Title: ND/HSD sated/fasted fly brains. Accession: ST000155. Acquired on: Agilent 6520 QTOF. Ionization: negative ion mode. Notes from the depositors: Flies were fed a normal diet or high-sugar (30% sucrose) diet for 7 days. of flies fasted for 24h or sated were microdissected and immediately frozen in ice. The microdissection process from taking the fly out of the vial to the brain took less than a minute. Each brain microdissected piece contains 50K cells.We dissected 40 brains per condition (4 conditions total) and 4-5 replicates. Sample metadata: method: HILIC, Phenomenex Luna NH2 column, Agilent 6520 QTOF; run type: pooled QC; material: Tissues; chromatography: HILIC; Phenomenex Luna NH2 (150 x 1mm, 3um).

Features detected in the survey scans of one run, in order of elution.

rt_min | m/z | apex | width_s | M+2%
4.28 | 517.088 | 1.4e3 | 15 | -
4.28 | 209.067 | 7.1e2 | 43 | -
4.28 | 181.070 | 6.7e2 | 36 | -
4.30 | 341.194 | 1.9e3 | 7 | -
4.32 | 89.025 | 2.1e3 | 64 | -
4.32 | 199.168 | 1.2e3 | 23 | -
4.32 | 547.420 | 1.2e3 | 19 | -
4.32 | 463.343 | 8.5e2 | 12 | -
4.33 | 155.948 | 7.8e2 | 29 | -
4.33 | 441.116 | 7.1e2 | 8 | -
4.35 | 501.150 | 1.1e3 | 12 | -
4.35 | 216.038 | 8.1e2 | 6 | -
4.35 | 285.046 | 7.7e2 | 10 | -
4.35 | 807.990 | 7.5e2 | 49 | -
4.35 | 425.255 | 7.0e2 | 7 | -
4.37 | 713.493 | 8.9e2 | 46 | -
4.37 | 718.518 | 6.9e2 | 6 | -
4.38 | 409.374 | 1.3e3 | 18 | -
4.38 | 210.923 | 7.2e2 | 7 | -
4.40 | 500.149 | 2.1e3 | 18 | -
4.40 | 577.126 | 1.2e3 | 21 | -
4.40 | 425.363 | 9.3e2 | 18 | -
4.40 | 235.179 | 7.1e2 | 13 | -
4.40 | 731.577 | 6.8e2 | 20 | -
4.42 | 477.164 | 2.4e3 | 21 | 27
4.42 | 365.341 | 2.2e3 | 18 | -
4.42 | 667.300 | 1.6e3 | 22 | -
4.42 | 717.526 | 1.5e3 | 42 | -
4.42 | 432.277 | 8.5e2 | 12 | -
4.42 | 645.319 | 6.7e2 | 15 | -
4.43 | 121.029 | 8.6e2 | 25 | -
4.43 | 251.130 | 8.5e2 | 17 | -
4.45 | 314.169 | 1.4e3 | 18 | -
4.45 | 563.111 | 1.3e3 | 20 | -
4.45 | 435.313 | 9.8e2 | 21 | -
4.47 | 487.132 | 1.2e3 | 20 | -
4.47 | 736.496 | 8.3e2 | 12 | -
4.47 | 101.024 | 7.0e2 | 65 | -
4.48 | 569.208 | 9.0e2 | 9 | -
4.48 | 184.018 | 8.0e2 | 12 | -
4.53 | 367.106 | 1.0e3 | 22 | -
4.53 | 519.388 | 8.3e2 | 18 | -
4.55 | 113.024 | 2.0e3 | 64 | -
4.55 | 150.934 | 7.7e2 | 22 | -
4.55 | 85.030 | 7.4e2 | 67 | -
4.57 | 660.510 | 8.5e2 | 14 | -
4.57 | 363.092 | 7.9e2 | 8 | -
4.57 | 116.964 | 7.5e2 | 12 | -
4.58 | 155.945 | 9.1e2 | 11 | -
4.60 | 689.553 | 8.0e2 | 35 | -
4.62 | 397.333 | 1.0e3 | 16 | -
4.62 | 326.316 | 8.2e2 | 17 | -
4.63 | 381.348 | 1.3e3 | 10 | -
4.65 | 337.312 | 1.6e3 | 18 | -
4.65 | 401.129 | 1.5e3 | 23 | -
4.65 | 361.005 | 1.4e3 | 28 | -
4.65 | 549.092 | 8.5e2 | 20 | -
4.65 | 271.088 | 7.0e2 | 11 | -
4.67 | 455.232 | 1.2e3 | 14 | -
4.67 | 210.925 | 1.0e3 | 16 | -
4.67 | 327.184 | 9.5e2 | 8 | -
4.68 | 323.172 | 1.7e3 | 15 | -
4.68 | 177.041 | 1.3e3 | 13 | -
4.68 | 212.077 | 8.4e2 | 14 | -
4.68 | 120.036 | 8.2e2 | 16 | -
4.70 | 310.152 | 2.2e3 | 23 | -
4.70 | 527.111 | 1.5e3 | 21 | -
4.70 | 143.034 | 7.7e2 | 34 | -
4.72 | 1016.985 | 7.3e2 | 26 | -
4.73 | 639.268 | 2.1e3 | 19 | -
4.73 | 141.017 | 9.0e2 | 98 | -
4.73 | 353.337 | 8.3e2 | 11 | -
4.77 | 660.509 | 6.9e2 | 15 | -
4.78 | 378.090 | 1.1e3 | 13 | -
4.78 | 283.137 | 9.0e2 | 14 | -
4.78 | 275.316 | 8.1e2 | 5 | -
4.78 | 283.031 | 7.2e2 | 38 | -
4.78 | 233.047 | 7.0e2 | 6 | -
4.80 | 208.070 | 1.9e3 | 178 | -
4.80 | 194.906 | 8.1e2 | 6 | -
4.80 | 279.159 | 7.3e2 | 13 | -
4.82 | 309.162 | 1.6e3 | 17 | -
4.82 | 739.515 | 1.1e3 | 8 | -
4.82 | 285.046 | 9.9e2 | 16 | -
4.82 | 478.295 | 8.6e2 | 18 | -
4.82 | 386.816 | 6.8e2 | 36 | -
4.83 | 472.199 | 8.2e2 | 50 | -
4.85 | 130.190 | 1.0e3 | 43 | -
4.85 | 205.159 | 6.8e2 | 27 | -
4.85 | 369.299 | 6.8e2 | 12 | -
4.87 | 339.206 | 1.0e3 | 7 | -
4.87 | 745.543 | 9.0e2 | 14 | -
4.88 | 209.080 | 1.3e3 | 10 | -
4.88 | 156.944 | 7.1e2 | 36 | -
4.90 | 292.892 | 6.6e2 | 34 | -
4.92 | 463.327 | 1.8e3 | 21 | -
4.92 | 457.228 | 1.1e3 | 17 | -
4.92 | 177.040 | 1.0e3 | 34 | -
4.92 | 361.009 | 8.3e2 | 15 | -
4.92 | 499.147 | 7.7e2 | 20 | -
4.93 | 194.906 | 1.0e3 | 22 | -
4.93 | 365.266 | 9.6e2 | 9 | -
4.95 | 307.263 | 1.8e3 | 20 | -
4.95 | 310.154 | 1.2e3 | 9 | -
4.95 | 157.035 | 1.1e3 | 24 | -
4.95 | 129.056 | 7.0e2 | 23 | -
4.97 | 208.934 | 2.2e3 | 46 | -
4.97 | 174.955 | 1.4e3 | 34 | -
4.97 | 286.275 | 1.3e3 | 9 | -
4.97 | 120.038 | 1.0e3 | 32 | -
4.97 | 155.947 | 6.7e2 | 30 | -
4.98 | 309.158 | 1.4e3 | 6 | -
4.98 | 365.262 | 9.4e2 | 7 | -
4.98 | 495.336 | 9.4e2 | 17 | -
4.98 | 353.200 | 6.9e2 | 7 | -
5.00 | 258.922 | 7.4e2 | 4 | -
5.02 | 509.352 | 1.0e3 | 23 | -
5.03 | 209.079 | 1.6e3 | 8 | -
5.03 | 249.031 | 1.3e3 | 15 | -
5.03 | 199.171 | 8.8e2 | 11 | -
5.03 | 261.058 | 8.3e2 | 70 | -
5.03 | 688.536 | 7.7e2 | 12 | -
5.03 | 194.934 | 7.0e2 | 22 | -
5.05 | 176.045 | 2.2e3 | 98 | -
5.05 | 295.264 | 1.3e3 | 23 | -
5.05 | 295.138 | 9.0e2 | 7 | -
5.05 | 471.120 | 7.1e2 | 11 | -
5.05 | 305.244 | 7.0e2 | 10 | -
5.05 | 293.241 | 6.8e2 | 8 | -
5.07 | 286.911 | 1.3e3 | 37 | -
5.08 | 663.325 | 1.3e3 | 23 | -
5.08 | 376.217 | 1.2e3 | 24 | -
5.08 | 115.076 | 8.2e2 | 69 | -
5.10 | 365.247 | 1.0e3 | 10 | -
5.10 | 283.116 | 8.0e2 | 14 | -
5.12 | 983.996 | 1.5e3 | 110 | -
5.13 | 295.143 | 9.6e2 | 21 | -
5.13 | 336.897 | 7.6e2 | 12 | -
5.13 | 848.567 | 7.2e2 | 5 | -
5.15 | 171.137 | 1.6e3 | 77 | -
5.15 | 271.245 | 1.1e3 | 8 | -
5.15 | 323.209 | 9.8e2 | 18 | -
5.17 | 883.528 | 7.9e2 | 30 | -
5.17 | 899.498 | 7.6e2 | 26 | -
5.17 | 129.055 | 6.9e2 | 45 | -
5.17 | 68.995 | 6.8e2 | 7 | -
5.17 | 447.132 | 6.8e2 | 22 | -
5.18 | 121.029 | 6.7e2 | 24 | -
5.20 | 308.189 | 2.4e3 | 16 | -
5.20 | 692.121 | 1.5e3 | 16 | -
5.20 | 235.180 | 1.0e3 | 39 | -
5.20 | 848.558 | 8.2e2 | 18 | -
5.20 | 271.085 | 8.2e2 | 19 | -
5.22 | 897.487 | 1.5e3 | 29 | -
5.23 | 375.220 | 2.3e3 | 21 | -
5.23 | 143.107 | 1.4e3 | 77 | -
5.23 | 845.536 | 1.3e3 | 9 | -
5.23 | 380.079 | 7.2e2 | 9 | -
5.27 | 881.516 | 1.7e3 | 34 | -
5.27 | 691.974 | 1.3e3 | 66 | -
5.28 | 879.500 | 1.4e3 | 36 | -
5.28 | 846.545 | 6.9e2 | 11 | -
5.30 | 847.553 | 1.5e3 | 15 | -
5.30 | 898.494 | 1.0e3 | 24 | -
5.30 | 177.043 | 6.6e2 | 14 | -
5.32 | 258.242 | 8.8e2 | 14 | -
5.32 | 882.520 | 8.7e2 | 30 | -
5.32 | 849.558 | 7.7e2 | 31 | -
5.33 | 838.548 | 1.5e3 | 24 | -
5.33 | 353.216 | 1.4e3 | 29 | -
5.37 | 431.137 | 7.7e2 | 16 | -
5.37 | 209.071 | 7.1e2 | 10 | -
5.38 | 895.474 | 1.2e3 | 33 | -
5.38 | 173.958 | 8.3e2 | 13 | -
5.38 | 337.225 | 7.2e2 | 13 | -
5.40 | 343.112 | 1.5e3 | 14 | -
5.40 | 235.178 | 1.1e3 | 7 | -
5.40 | 350.208 | 6.8e2 | 30 | -
5.42 | 271.084 | 6.9e2 | 26 | -
5.43 | 880.503 | 8.9e2 | 31 | -
5.43 | 597.346 | 6.8e2 | 24 | -
5.45 | 845.525 | 1.6e3 | 23 | -
5.45 | 706.994 | 6.7e2 | 30 | -
5.47 | 251.199 | 8.6e2 | 7 | -
5.47 | 373.204 | 8.4e2 | 29 | -
5.48 | 277.366 | 9.5e2 | 8 | -
5.48 | 821.523 | 8.0e2 | 28 | -
5.48 | 324.194 | 6.9e2 | 8 | -
5.52 | 349.205 | 2.3e3 | 21 | -
5.53 | 233.044 | 6.7e2 | 7 | -
5.55 | 896.477 | 7.4e2 | 35 | -
5.55 | 120.036 | 7.1e2 | 9 | -
5.55 | 877.490 | 6.6e2 | 37 | -
5.57 | 846.525 | 7.2e2 | 7 | -
5.57 | 843.508 | 7.2e2 | 38 | -
5.60 | 297.245 | 1.6e3 | 32 | -
5.60 | 157.086 | 1.4e3 | 61 | -
5.60 | 112.985 | 1.2e3 | 23 | -
5.60 | 120.039 | 8.1e2 | 42 | -
5.62 | 403.138 | 7.2e2 | 9 | -
